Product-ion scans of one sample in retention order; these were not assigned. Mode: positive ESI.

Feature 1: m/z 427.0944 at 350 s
Major: 367.224	368.229
Minor: 150.038	369.229

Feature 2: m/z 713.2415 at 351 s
Major: 309.238	367.223	368.227	427.244	428.252
Moderate: 307.198	310.243	343.218	429.246
Minor: 54.052	62.078	148.050	149.045	186.138	190.011	201.125	228.975	278.235	285.214	292.229	299.193	306.097	311.193	315.213	327.198	341.117	355.223	410.235	425.009	426.290	427.162	427.431	430.260	430.988	545.302	551.131

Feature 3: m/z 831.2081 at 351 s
Major: 367.223	427.243	428.248
Moderate: 100.078	117.013	189.057	211.153	226.943	229.156	235.135	277.167	287.230	305.143	309.235	368.225	369.035	369.229	371.174	408.246	423.271	429.241	430.128	455.329	521.204	549.142	551.874	770.927	827.952
Minor: 353.018	370.760	379.219	386.199	428.331	455.363	477.296	544.192

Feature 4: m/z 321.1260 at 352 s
Major: 96.068	157.121	185.130	189.129	189.170	199.112	199.857	207.100	215.175	220.940	238.141	247.030	263.127	263.236	263.899	264.235	274.003	280.188	281.258	282.896	289.190	299.893	303.229	305.064	305.238	313.202	318.209	319.224

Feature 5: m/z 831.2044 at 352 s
Major: 367.223	427.245	428.250
Moderate: 123.118	158.965	173.130	226.956	298.925	307.209	339.187	354.159	368.226	369.235	419.754	425.301	426.995	429.246	431.260	434.125	445.254	467.155	536.909	547.265	725.764	765.079
Minor: 201.159	275.068	340.097	357.184	367.179	397.188	426.147	514.042	525.968	567.206	795.382

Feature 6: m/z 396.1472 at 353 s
Major: 93.068	109.067	125.098	145.100	148.010	165.061	175.953	183.115	191.149	197.130	203.106	210.229	239.174	274.076	286.179	289.894	299.165	310.128	311.177	315.892	317.207	321.198	321.239	323.256	329.187	329.689	335.171	351.163	353.168	356.114	357.147	358.894	361.860	377.296	393.206	393.315

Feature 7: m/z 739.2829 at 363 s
Major: 309.239
Moderate: 274.036	275.204	310.242	311.248	321.092	343.218	377.007	396.292	415.039	453.297	454.317	455.224	455.317	469.288	585.424	592.252	602.256	603.287	612.832	613.112	681.398	722.306	737.517

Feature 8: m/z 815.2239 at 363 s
Major: 133.086	133.989	226.960	241.050	257.132	269.084	309.239	311.253	321.299	329.263	357.227	367.237	389.222	396.230	396.275	427.217	432.179	443.254	475.152	479.295	526.068	526.915	528.063	529.343	544.361	610.769	626.420	639.301	694.935	714.375	729.454	735.351	769.483	811.313	811.550	813.460

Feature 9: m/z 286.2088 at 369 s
Major: 88.104	107.112	113.060	120.072	127.073	127.116	127.152	147.115	157.970	163.147	165.128	165.156	166.967	170.108	175.113	175.962	185.138	189.178	201.143	203.140	209.045	218.940	220.935	225.113	230.151	231.215	240.133	248.212	254.163	266.197	269.780	284.297	284.339

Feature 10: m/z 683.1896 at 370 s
Major: 133.085	139.110	157.039	200.100	223.001	225.110	233.135	238.089	243.112	249.106	250.109	277.089	286.149	291.149	306.216	319.218	325.259	355.131	367.248	368.256	370.286	371.141	380.170	389.257	417.230	419.168	436.230	438.165	439.896	443.224	475.078	501.162	585.259	598.330	679.483	680.505

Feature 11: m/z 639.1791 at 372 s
Major: 111.063	142.062	200.111	232.983	241.108	275.113	287.116	287.146	295.235	309.211	309.257	328.191	340.064	346.054	356.907	359.218	359.246	362.307	374.249	393.213	397.253	443.174	454.906	460.817	490.284	501.924	511.155	523.348	527.106	553.299	618.446	623.390	635.423	636.432	637.400	639.185

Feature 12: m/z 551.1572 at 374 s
Major: 156.048	186.089	192.003	199.085	215.087	258.026	258.791	265.152	279.083	284.304	288.155	294.210	295.221	332.173	337.160	341.203	356.253	380.252	381.141	386.283	405.273	425.220	427.081	439.232	447.184	449.274	470.289	487.371	501.309	513.200	519.385	548.322	548.367

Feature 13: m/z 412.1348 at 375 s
Major: 114.059	117.065	145.100	147.118	149.099	185.030	185.083	198.088	199.090	217.070	231.081	236.052	240.037	259.251	262.156	268.073	268.166	296.199	297.209	298.207	312.193	314.205	326.207	329.197	337.234	339.228	352.223	352.291	353.202	353.239	368.164	377.165	378.186	394.264	397.317	409.339

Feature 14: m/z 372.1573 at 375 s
Major: 103.053	105.070	106.074	121.104	122.097	123.103	138.037	149.082	151.069	157.091	181.066	182.101	246.231	249.164	252.209	273.085	280.221	283.271	284.206	286.214	287.218	288.229	288.253	292.063	292.125	295.219	300.239	301.139	302.217	304.229	310.125	320.119	329.115	333.312	353.207	370.286

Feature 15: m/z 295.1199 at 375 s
Major: 279.233	293.242
Moderate: 95.083	107.085	109.125	115.079	124.115	131.086	137.098	137.131	139.157	147.115	149.021	160.132	161.132	163.050	164.165	173.132	177.130	181.157	182.045	215.166	223.168	235.047	239.088	251.211	251.240	252.238	257.246	261.219	273.076	277.165	279.133	280.236	293.163	293.211

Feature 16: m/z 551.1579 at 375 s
Major: 186.090	225.080	235.126	250.159	264.206	274.135	288.926	295.909	306.184	309.053	309.242	321.241	336.254	344.183	351.293	355.067	364.139	378.201	384.259	418.023	431.273	434.864	437.249	439.190	441.228	443.178	465.244	471.294	473.327	506.208	511.330	530.272	530.382	540.957	548.407	551.151

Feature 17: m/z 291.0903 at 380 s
Major: 102.093	116.106	128.112	140.104	140.121	142.127	143.124	143.961	144.102	149.023	155.030	158.023	160.098	160.135	160.156	161.132	163.111	165.973	179.146	183.078	202.177	207.202	208.111	214.082	220.933	227.055	230.958	231.049	232.175	267.168	267.301	273.220	274.221	279.223	289.216	289.295

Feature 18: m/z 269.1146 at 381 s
Major: 177.165	195.174	196.178
Moderate: 97.062	105.082	107.086	111.119	128.116	135.115	141.983	143.067	149.130	164.147	165.165	195.145	197.182	203.146	205.192	205.226	209.195	223.211	245.052	251.202
Minor: 93.068	101.020	125.093	136.966	137.110	149.101	150.133	179.034	179.141	203.024	208.111	209.025	215.185

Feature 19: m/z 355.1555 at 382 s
Major: 96.983	97.098	144.145	158.058	164.071	168.097	169.128	170.124	173.130	175.054	180.058	186.111	195.175	199.101	204.191	207.142	211.070	213.098	226.126	229.081	253.899	259.139	263.127	268.233	269.110	270.244	281.185	283.120	291.220	311.177	314.158	336.197	352.192	353.078	353.197	353.266

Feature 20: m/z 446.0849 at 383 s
Major: 125.094	143.095	161.085	162.134	179.101	183.126	217.082	228.957	229.084	235.135	265.272	291.000	306.146	311.183	337.230	345.188	357.057	379.305	391.305	396.293	398.356	409.309	410.262	427.175	443.295	443.371	444.246	444.440

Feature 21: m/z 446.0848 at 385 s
Major: 134.102	161.092	175.954	185.157	195.120	204.120	206.043	215.058	217.085	223.983	229.069	239.172	243.202	245.981	272.339	302.176	309.183	351.178	354.201	378.289	382.366	388.786	391.868	396.234	398.275	399.071	402.174	409.273	410.324	411.331	414.013	419.049	429.301	443.244	443.335	444.237

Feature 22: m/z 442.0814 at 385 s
Major: 141.972	168.139	177.159	184.892	203.143	211.062	217.074	223.986	225.989	229.072	267.168	269.169	281.125	301.187	310.176	315.184	316.172	329.151	335.188	337.197	340.141	353.209	359.211	363.296	368.175	371.202	373.268	375.243	391.297	396.333	409.315	410.304	414.305	415.963	423.301	440.309

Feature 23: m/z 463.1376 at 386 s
Major: 133.088	148.994	149.133	155.067	156.082	173.098	199.096	227.201	228.798	239.197	247.203	257.071	259.123	268.171	272.963	293.125	307.172	331.016	337.161	339.055	345.206	347.128	355.284	379.258	384.200	394.279	399.321	411.962	419.194	422.797	425.305	431.066	439.444	443.354	461.235	461.301

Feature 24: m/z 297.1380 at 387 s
Major: 183.137	251.239	279.232
Moderate: 95.084	121.132	131.086	141.127	142.133	155.110	169.158	183.172	184.142	196.133	217.197	241.031	243.207	253.015	255.039	257.048	257.253	261.216	280.233	295.221
Minor: 91.052	110.107	115.965	126.984	133.101	135.118	138.135	139.110	151.147	159.085	251.186	266.947	281.058

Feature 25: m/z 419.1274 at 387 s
Major: 171.067	183.137	207.096	254.080	257.221	260.207	285.879	297.249	307.939	319.133	333.170	335.189	337.240	341.214	348.966	350.186	356.204	359.219	366.444	371.211	379.844	381.316	385.114	385.278	399.286	399.321	401.328	403.208	416.280	417.151	417.298

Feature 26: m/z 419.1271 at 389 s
Major: 135.128	183.137	199.099	205.048	207.101	208.114	211.061	222.900	225.161	235.127	256.944	266.895	275.194	291.139	293.136	313.200	327.237	332.931	333.178	335.185	337.230	338.244	339.229	341.205	341.328	351.171	353.205	359.216	359.249	363.729	371.213	397.225	417.142	417.253

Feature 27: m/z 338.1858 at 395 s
Major: 78.104	108.074	131.084	138.100	145.102	173.146	176.133	182.188	184.209	198.181	208.097	224.201	225.116	226.219	227.214	240.196	242.210	252.209	257.097	258.272	266.261	273.187	274.870	277.036	278.223	279.229	290.176	291.200	310.314	314.144	316.069	318.376	319.136	320.290	321.238	336.251

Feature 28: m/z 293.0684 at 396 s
Major: 99.050	107.091	119.087	132.098	149.028	151.096	160.131	182.128	202.973	212.074	216.096	230.154	237.924	245.099	251.975	252.193	266.076	268.122	273.115	273.225	274.222	275.240	291.142	291.195	291.238

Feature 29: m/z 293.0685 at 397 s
Major: 83.109	141.091	142.164	149.022	151.147	158.967	159.088	160.133	168.041	181.047	224.928	273.213	274.223	276.241	277.214	278.219	291.144	291.196	291.234
Moderate: 85.875	99.044	105.066	137.110	140.111	142.121	147.115	158.120	161.135	162.147	167.088	203.180	211.061	214.070	243.152	251.237	291.071

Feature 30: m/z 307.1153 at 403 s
Major: 95.091	121.064	135.178	144.138	164.199	214.114	220.016	225.134	227.052	245.139	264.323	271.172	279.146	289.254	291.197	305.156	305.207	305.244
Moderate: 149.024	150.026	164.117	167.085	168.891	209.953	211.073	227.199	260.163	272.178	280.815

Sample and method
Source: Cyanobacteria
Acquired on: maXis
Study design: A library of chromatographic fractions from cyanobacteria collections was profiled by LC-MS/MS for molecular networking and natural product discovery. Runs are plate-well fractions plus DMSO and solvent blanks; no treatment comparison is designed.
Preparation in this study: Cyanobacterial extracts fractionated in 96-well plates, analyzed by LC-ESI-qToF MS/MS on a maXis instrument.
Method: LC-ESI-qToF MS/MS, maXis
Dataset: Cyanobacteria
